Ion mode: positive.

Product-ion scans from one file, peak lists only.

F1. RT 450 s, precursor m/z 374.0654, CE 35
{"Mz": [114.0676, 183.0913, 183.9971, 184.0076, 195.0557, 195.0669, 202.0189, 294.0958, 294.1169, 295.0987, 295.1207, 313.2217, 355.1465, 355.1728], "intensity": [100, 4, 4, 10, 3, 8, 4, 18, 82, 3, 7, 5, 4, 5]}

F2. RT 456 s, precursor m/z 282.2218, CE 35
{"Mz": [89.0598, 133.0858, 134.0965, 135.0997, 150.0774, 170.0965, 194.9978, 210.1278, 211.1356, 212.1390, 236.1114, 239.0772, 265.1180, 282.2217], "intensity": [3, 4, 100, 6, 3, 6, 3, 14, 48, 5, 5, 4, 4, 15]}

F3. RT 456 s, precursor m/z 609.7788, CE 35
{"Mz": [438.1980, 524.7436, 525.2450, 525.7461, 553.2552, 561.2518, 561.7528, 592.2624, 592.7616, 595.7808, 596.2819, 600.7728, 601.2708, 601.7694], "intensity": [6, 100, 52, 10, 8, 9, 5, 8, 4, 17, 10, 62, 51, 17]}

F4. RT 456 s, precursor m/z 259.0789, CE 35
{"Mz": [85.0284, 106.0649, 188.1180, 201.0733, 201.1120, 213.0728, 216.1132, 231.0843, 234.9897, 235.9980, 236.0227, 240.0863, 240.0982, 242.1024], "intensity": [53, 11, 12, 100, 96, 13, 54, 23, 11, 56, 11, 10, 33, 13]}

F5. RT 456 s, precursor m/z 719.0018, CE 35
{"Mz": [370.1361, 371.1193, 388.1461, 442.2291, 590.2889, 613.2568, 661.3012, 684.6599, 684.9941, 687.9855, 688.3194, 693.9905, 694.3250, 694.6586], "intensity": [20, 16, 100, 17, 22, 24, 17, 30, 25, 20, 15, 61, 61, 32]}

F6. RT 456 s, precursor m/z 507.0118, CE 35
{"Mz": [232.9427, 250.9532, 268.9640, 294.9428, 312.9534, 330.9626, 331.9746, 348.9906, 349.9850, 367.0008, 387.1623, 410.0408, 484.8709, 502.8808], "intensity": [19, 42, 40, 20, 100, 86, 45, 52, 20, 45, 17, 32, 24, 29]}

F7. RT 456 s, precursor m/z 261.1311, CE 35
{"Mz": [108.0466, 136.0789, 182.0863, 216.1071, 216.1193, 220.0351, 233.0289, 233.0439, 233.1211, 233.1356, 244.0548, 244.0718, 244.0887, 244.1042], "intensity": [3, 5, 100, 4, 3, 3, 3, 3, 3, 3, 3, 3, 4, 3]}

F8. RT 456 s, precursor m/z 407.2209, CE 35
{"Mz": [144.1041, 178.2289, 227.1188, 227.1331, 231.0679, 231.1257, 232.0874, 232.1022, 277.1008, 286.1894, 286.2093, 320.1988, 348.1589, 349.1946], "intensity": [11, 11, 43, 100, 13, 15, 14, 31, 13, 9, 18, 12, 9, 9]}

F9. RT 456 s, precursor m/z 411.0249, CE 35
{"Mz": [249.9862, 267.9789, 267.9975, 308.9793, 309.0023, 336.9851, 337.0113, 344.9773, 345.0041, 355.0226, 363.0159, 366.0393, 368.0552, 392.9952], "intensity": [40, 28, 59, 34, 64, 54, 100, 49, 87, 97, 30, 30, 31, 43]}

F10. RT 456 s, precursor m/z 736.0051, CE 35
{"Mz": [286.1396, 372.1514, 383.1924, 440.2137, 634.2803, 648.2961, 678.6432, 678.9774, 683.2988, 691.6463, 691.9806, 697.6500, 697.9843, 698.3155], "intensity": [64, 41, 100, 45, 34, 47, 42, 40, 36, 36, 32, 73, 74, 60]}

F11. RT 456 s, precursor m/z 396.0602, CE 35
{"Mz": [208.0327, 234.0132, 276.0257, 294.0371, 315.0433, 318.0383, 336.0499, 338.0394, 338.0655, 339.0231, 339.0495, 340.0528, 366.0622, 379.0662], "intensity": [7, 18, 12, 23, 6, 7, 10, 6, 11, 9, 100, 10, 6, 7]}

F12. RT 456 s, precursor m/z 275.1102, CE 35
{"Mz": [148.0037, 196.1120, 214.9175, 217.1046, 218.1079, 232.9279, 234.0072, 252.0177, 252.8729, 258.0408], "intensity": [2, 6, 4, 100, 6, 2, 3, 6, 2, 4]}

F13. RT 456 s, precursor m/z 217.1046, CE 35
{"Mz": [84.0806, 85.0283, 152.0704, 174.1025, 176.0707, 190.0863, 193.9899, 194.9739, 198.1125, 199.0181, 200.0719, 200.0917, 200.1279, 212.9844], "intensity": [9, 8, 9, 7, 9, 7, 11, 100, 18, 9, 9, 9, 7, 20]}

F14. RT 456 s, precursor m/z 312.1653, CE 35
{"Mz": [191.0913, 221.1018, 222.1052, 228.0164, 246.0270, 253.0658, 254.0692, 255.0704, 267.1074, 268.1106, 286.0651, 288.9752, 293.0584, 294.0615], "intensity": [4, 35, 2, 2, 4, 24, 28, 4, 100, 5, 2, 3, 3, 8]}

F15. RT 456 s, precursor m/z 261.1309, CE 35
{"Mz": [85.0281, 136.0755, 201.1118, 216.1126, 217.1166, 219.8976, 233.0363, 233.1284, 237.9082, 238.0388, 243.0657, 243.1007, 243.1157, 247.1565], "intensity": [3, 4, 4, 10, 3, 4, 12, 4, 5, 4, 3, 3, 7, 100]}

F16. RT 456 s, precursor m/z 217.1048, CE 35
{"Mz": [144.0843, 189.0966, 189.1077, 193.9944, 194.0054, 194.0167, 194.9916, 195.0032, 198.1067, 210.0373, 210.0502, 212.9778, 213.0004, 213.0135], "intensity": [100, 23, 23, 13, 37, 39, 19, 20, 13, 20, 23, 13, 22, 22]}

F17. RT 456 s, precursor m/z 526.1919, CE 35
{"Mz": [350.1436], "intensity": [100]}

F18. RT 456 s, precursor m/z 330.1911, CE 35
{"Mz": [85.0293, 123.0822, 141.0932, 151.0779, 169.0890, 225.1175, 226.1066, 226.1208, 253.0967, 253.1138, 271.1062, 271.1251], "intensity": [3, 11, 6, 8, 4, 100, 4, 9, 2, 5, 3, 6]}

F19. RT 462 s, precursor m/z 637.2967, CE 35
{"Mz": [201.1316, 258.1747, 258.1921, 259.1779, 259.1955, 325.1168, 434.1957, 434.2333, 435.1989, 435.2370, 462.1527, 627.7735], "intensity": [4, 48, 100, 4, 9, 4, 26, 43, 3, 6, 3, 3]}

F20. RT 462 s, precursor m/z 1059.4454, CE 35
{"Mz": [366.1511, 385.2212, 403.1984, 403.2327, 491.2081, 491.2545, 606.2617, 606.3253, 657.1950, 657.2650, 768.3012, 768.3900, 944.3173, 944.4406], "intensity": [16, 17, 35, 62, 20, 31, 70, 100, 54, 79, 34, 47, 15, 22]}

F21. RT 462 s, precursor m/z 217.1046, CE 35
{"Mz": [84.0808, 144.0807, 154.1225, 160.0756, 171.0914, 176.0002, 176.9718, 189.1020, 194.9737, 194.9972, 198.1123, 199.0278, 199.0864, 200.0707], "intensity": [25, 100, 58, 30, 21, 39, 38, 35, 22, 31, 34, 45, 35, 33]}

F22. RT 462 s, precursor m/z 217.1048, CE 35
{"Mz": [144.0842, 171.0962, 175.9954, 176.0054, 176.9762, 176.9910, 189.0965, 189.1075, 192.0274, 192.0389, 194.9681, 194.9794, 194.9909, 195.0025], "intensity": [100, 14, 27, 32, 21, 19, 23, 22, 16, 17, 22, 25, 29, 30]}

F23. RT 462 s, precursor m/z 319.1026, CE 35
{"Mz": [97.0649, 125.0598, 143.0704, 144.0742, 160.1333, 234.9927, 274.1196, 296.9931, 300.1603, 301.1663], "intensity": [2, 2, 100, 4, 2, 4, 2, 17, 5, 3]}

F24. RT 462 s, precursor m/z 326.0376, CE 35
{"Mz": [296.0027, 308.0086, 308.9383], "intensity": [15, 100, 18]}

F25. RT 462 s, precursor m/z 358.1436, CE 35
{"Mz": [174.0138, 182.0811, 183.0029, 183.1492, 238.0533, 240.0690, 241.0310, 254.9646, 302.9986, 313.0853, 314.0630, 314.0883, 315.0540, 334.9939], "intensity": [4, 3, 3, 2, 11, 3, 2, 2, 6, 100, 9, 12, 2, 5]}

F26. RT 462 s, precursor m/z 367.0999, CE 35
{"Mz": [181.0041, 181.0142, 182.1212, 192.0753, 199.0255, 200.0290, 344.0023, 344.0290, 349.0365, 349.0643, 350.0647], "intensity": [5, 13, 3, 4, 100, 4, 2, 4, 5, 8, 2]}

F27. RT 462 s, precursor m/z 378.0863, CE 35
{"Mz": [202.0478, 217.0385, 235.0490, 236.0231, 254.0337, 274.0595, 299.0915, 317.1023, 319.1369, 334.0349, 334.0956, 355.9728, 360.0749, 378.0861], "intensity": [9, 66, 87, 26, 80, 13, 35, 10, 14, 10, 38, 37, 44, 100]}

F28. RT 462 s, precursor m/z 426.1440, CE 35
{"Mz": [233.0919, 250.0507, 250.1062, 250.1798, 251.1617, 274.0401, 296.9863, 313.0853, 322.0068, 365.9964, 367.0038, 382.1378, 383.0182, 384.0064], "intensity": [28, 100, 27, 27, 36, 26, 90, 66, 56, 55, 37, 30, 35, 35]}

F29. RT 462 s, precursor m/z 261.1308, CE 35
{"Mz": [176.0683, 201.1122, 216.1129, 219.0763, 219.8977, 233.0365, 233.1283, 234.0420, 237.9082, 243.1006, 243.1139, 244.0963, 245.0126, 247.1565], "intensity": [3, 3, 8, 5, 4, 100, 3, 10, 5, 3, 6, 3, 3, 5]}

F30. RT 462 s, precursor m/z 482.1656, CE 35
{"Mz": [306.1204], "intensity": [100]}
